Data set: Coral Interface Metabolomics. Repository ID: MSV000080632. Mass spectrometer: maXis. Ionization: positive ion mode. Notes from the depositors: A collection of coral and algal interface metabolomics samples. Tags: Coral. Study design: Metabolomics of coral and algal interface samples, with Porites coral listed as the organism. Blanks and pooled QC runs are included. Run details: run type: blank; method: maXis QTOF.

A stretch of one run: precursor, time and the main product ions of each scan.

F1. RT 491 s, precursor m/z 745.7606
strong (>30%): 314.7764 316.7736 365.7847 367.7792 369.7778 370.7406 372.7393 373.7826 374.7328 420.7891 422.7812 424.7849 425.7418 428.6992 430.6966
medium (5-30%): 318.7686 423.7421 473.7993

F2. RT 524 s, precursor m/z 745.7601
strong (>30%): 314.7738 367.7799 369.7787 370.7427 371.7755 372.7386 374.7345 425.7402 428.7021 430.6966
medium (5-30%): 141.0399 182.9499 254.8264 366.8220 368.8185 427.7354 478.7513 483.7001

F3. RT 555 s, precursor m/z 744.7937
strong (>30%): 367.7816 369.7803 370.7417 372.7382 374.7339
medium (5-30%): 254.8251 258.8144 314.7830 364.8217 365.7856 371.7775 376.7318 423.7437 425.7406 427.7421 430.6952 475.7794 483.7089

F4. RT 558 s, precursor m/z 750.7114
strong (>30%): 254.8264 374.7339 376.7282 427.7369 428.7019 429.7321 430.7028 432.6949 488.6579
medium (5-30%): 198.8607 256.8270 372.7345 378.7954 431.7307 434.6918 475.7851 485.6916 708.6121

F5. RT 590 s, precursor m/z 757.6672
strong (>30%): 488.6572 489.6924 490.6521 541.6555 544.6118 545.6473 548.6069
medium (5-30%): 117.0944 166.0979 271.8571 430.6866 483.3554 486.6586 491.6815 542.6930 546.6132 550.6010 596.6572

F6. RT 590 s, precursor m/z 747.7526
strong (>30%): 369.7750 372.7386 374.7360 422.7872 425.7388 427.7395 430.6967 432.6964 483.6992
medium (5-30%): 100.1118 312.7773 316.7708 370.7425 423.7422 428.6991 429.7329 480.7460 705.0082

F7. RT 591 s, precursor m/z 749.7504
strong (>30%): 370.7424 372.7357 374.7335 425.7380 427.7303 428.7011 430.6910 432.6957 483.6895 486.6508
medium (5-30%): 316.7758 318.7703 369.7795 376.7256 429.7327 481.7055 485.6944 486.7144

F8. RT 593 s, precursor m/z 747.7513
strong (>30%): 367.7851 372.7375 374.7339 427.7419 428.7045 430.6971 432.6919
medium (5-30%): 196.8605 256.8181 316.7746 369.7761 370.7437 373.7728 376.7376 423.7389 478.7444 481.6949 482.7319

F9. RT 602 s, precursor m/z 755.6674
strong (>30%): 256.8243 372.7426 430.6997 432.6908 434.6951 485.6908 486.6595 488.6553 490.6529 544.6160
medium (5-30%): 95.0847 376.7302 428.7096 432.7411 483.7024 486.7438 489.6954 546.6125

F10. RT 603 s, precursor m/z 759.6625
strong (>30%): 196.8636 256.8181 430.6941 432.6928 434.6950 436.6873 488.6541 546.6107 548.6104 550.6031
medium (5-30%): 80.9447 362.8221 382.7873 387.7582 428.7094 432.7720 486.6617 548.6990

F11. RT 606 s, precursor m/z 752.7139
strong (>30%): 428.6967 430.6972 432.6906 434.6883 488.6573
medium (5-30%): 256.8182 339.1561 370.7412 372.7349 374.7368 376.7296 427.7426 429.7361 431.7226 483.6969 485.7023 486.6585 487.7112

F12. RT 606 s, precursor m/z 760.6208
strong (>30%): 256.8181 430.6935 488.6554 490.6541 546.6132 548.6084 550.6100
medium (5-30%): 168.0352 254.8228 290.7856 386.7023 432.7001 434.6880 436.6879 494.6877 545.6622 602.5706 604.5630

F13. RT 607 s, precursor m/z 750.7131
strong (>30%): 370.7386 374.7367 425.7336 427.7386 428.6953 429.7314 430.6961 432.6924 434.6960 488.6530
medium (5-30%): 254.8177 372.7436 376.7322 378.7302 378.8002 483.6985 485.6925 486.6615

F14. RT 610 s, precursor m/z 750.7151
strong (>30%): 372.7361 374.7346 376.7344 427.7371 430.6968 432.6951
medium (5-30%): 254.8272 370.7481 371.7673 378.7311 428.7040 429.7377 434.6949 481.7750 483.7058 485.7024 486.6568 538.7553

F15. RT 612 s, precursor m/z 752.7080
strong (>30%): 428.6973 430.6930 432.6933 434.6911 488.6566
medium (5-30%): 196.8630 254.8227 370.7314 372.7394 374.7382 376.7305 427.7376 429.7322 431.7441 433.7450 485.6979 486.6585 543.6539

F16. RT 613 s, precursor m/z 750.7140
strong (>30%): 370.7409 372.7386 374.7334 427.7338 428.6965 430.6952 432.6927 434.6864 486.6596 488.6565
medium (5-30%): 369.7844 371.7788 429.7346 431.7372 482.7404 483.6988 485.6955 487.6931

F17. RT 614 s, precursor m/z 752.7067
strong (>30%): 256.8205 372.7397 374.7373 428.6986 430.6929 432.6919 434.6901 483.7023 486.6544 488.6530
medium (5-30%): 152.1221 198.8629 254.8237 370.7415 376.7267 378.7270 427.7356 541.6581

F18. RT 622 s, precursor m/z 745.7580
strong (>30%): 367.7812 369.7746 370.7459 372.7409 374.7355 422.7930 423.7454 425.7403 427.7375 428.6973 430.6931
medium (5-30%): 314.7767 316.7741 366.8145 371.7760 376.7349 480.7318 481.6998

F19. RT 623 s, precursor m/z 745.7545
strong (>30%): 314.7767 367.7808 369.7794 370.7440 371.7762 372.7365 374.7339 376.7336 423.7443 424.7791 425.7400 427.7368 428.6978 430.6963 478.7445
medium (5-30%): 198.8654 316.7781 482.7377

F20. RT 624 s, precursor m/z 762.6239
strong (>30%): 254.8237 256.8236 432.6946 490.6528 546.6134 548.6080 550.6059
medium (5-30%): 312.7846 370.7440 372.7373 374.7280 395.8121 428.7004 430.6956 446.6633 486.6551 488.6540 544.6106

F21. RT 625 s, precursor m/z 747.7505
strong (>30%): 369.7837 370.7423 372.7349 374.7336 425.7431 427.7362 428.6991 430.6984 432.6933 480.7342
medium (5-30%): 314.7777 316.7771 367.7816 423.7419 478.7393 481.6983 483.7030 485.6965

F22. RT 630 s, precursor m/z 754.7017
strong (>30%): 372.7419 374.7312 430.6963 432.6948 434.6924 488.6552 490.6524
medium (5-30%): 254.8306 256.8214 370.7401 385.9120 428.7028 436.6928 484.7494 485.6947 486.6613 488.7165 492.6502

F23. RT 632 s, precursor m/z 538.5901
strong (>30%): 536.5753 538.5914
medium (5-30%): 145.0829 181.1098 186.0846 247.1238 256.2628 281.2929 282.2781 282.3163 284.2963 286.3052 299.3041 327.9558 338.7310 378.0685 520.5825 521.5795

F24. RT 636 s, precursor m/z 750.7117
strong (>30%): 427.7402 430.6941 432.6910 434.6970 480.7389 481.6987 482.7462 483.6977 485.6962 486.6577 488.6563 536.7082 538.6983 540.6959
medium (5-30%): 372.7339 374.7374 429.7357 487.6929

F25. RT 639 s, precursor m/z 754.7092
strong (>30%): 376.7316 428.7008 430.6953 432.6926 434.6876 486.6546 488.6568 490.6555
medium (5-30%): 254.8223 256.8230 372.7338 374.7351 431.7325 485.7010 492.6522 543.6500 544.6189 546.6086

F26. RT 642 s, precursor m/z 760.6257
strong (>30%): 434.6878 436.6807 488.6543 490.6532 492.6504 546.6118 548.6099
medium (5-30%): 254.8250 256.8174 370.7394 372.7341 374.7381 428.6956 430.6938 432.6958 486.6595 550.6040 604.5810

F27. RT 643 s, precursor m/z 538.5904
strong (>30%): 282.2768 538.5882
medium (5-30%): 80.9460 162.0493 184.8854 219.9177 223.1011 281.3001 282.3146 283.2798 283.3221 284.2935 286.3102 290.3278 520.5869 521.5754 522.5900 536.5718

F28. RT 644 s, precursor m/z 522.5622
strong (>30%): 168.0437 258.8125 348.9453 522.5588
medium (5-30%): 99.0406 105.0115 172.9928 173.1576 198.8731 200.8581 205.1062 210.1214 232.0732 234.0275 254.8212 311.1040 337.1091 403.3540

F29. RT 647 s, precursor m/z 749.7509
strong (>30%): 372.7386 374.7347 376.7294 425.7462 428.7021 430.6952 432.6923
medium (5-30%): 312.7819 369.7834 370.7482 376.7669 427.7420 429.7344 431.7306 480.7479 482.7371 485.6881 486.6581

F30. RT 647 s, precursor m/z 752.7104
strong (>30%): 372.7354 374.7377 427.7407 428.6989 430.6980 432.6955 434.6924 485.6948 486.6606 488.6580 490.6517
medium (5-30%): 254.8273 256.8194 258.8192 376.7329 378.9562 483.7033 487.6872
